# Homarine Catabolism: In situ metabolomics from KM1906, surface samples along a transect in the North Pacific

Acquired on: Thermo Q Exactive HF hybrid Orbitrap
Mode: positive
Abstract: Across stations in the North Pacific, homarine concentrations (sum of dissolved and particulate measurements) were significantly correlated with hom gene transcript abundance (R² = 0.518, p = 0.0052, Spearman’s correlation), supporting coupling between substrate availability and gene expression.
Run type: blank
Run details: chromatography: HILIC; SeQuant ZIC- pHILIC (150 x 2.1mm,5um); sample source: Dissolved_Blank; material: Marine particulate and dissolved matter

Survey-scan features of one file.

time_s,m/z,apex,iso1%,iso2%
270,245.056,2.0e4,-,-
271,273.089,8.2e4,-,-
271,109.076,2.6e4,-,-
271,140.054,2.5e4,-,-
271,84.081,2.4e4,-,-
271,297.042,1.9e4,-,-
271,166.975,1.6e4,-,-
271,151.097,1.6e4,-,-
272,146.081,1.6e4,-,-
272,230.065,1.6e4,-,-
273,84.058,2.6e4,-,-
273,339.088,2.0e4,-,-
273,278.212,1.9e4,-,-
274,132.122,2.2e4,-,-
274,165.139,2.2e4,-,-
274,709.516,2.1e4,-,-
274,246.243,1.7e4,-,-
274,179.034,1.6e4,-,-
274,264.160,1.6e4,-,-
275,188.046,2.0e4,-,-
275,169.122,2.0e4,-,-
275,99.081,1.6e4,-,-
276,150.085,2.1e4,-,-
276,191.082,2.0e4,-,-
276,371.327,1.8e4,-,-
276,340.349,1.7e4,-,-
277,136.062,3.2e4,-,-
277,191.164,2.5e4,-,-
277,196.091,2.3e4,-,-
277,243.207,2.0e4,-,-
277,316.285,1.8e4,-,-
277,171.138,3.3e4,-,-
277,130.109,2.0e4,-,-
277,101.080,1.9e4,-,-
277,256.072,1.7e4,-,-
277,219.077,1.6e4,-,-
279,262.144,1.9e4,-,-
279,173.129,1.6e4,-,-
280,396.917,2.8e4,-,-
280,238.061,2.1e4,-,-
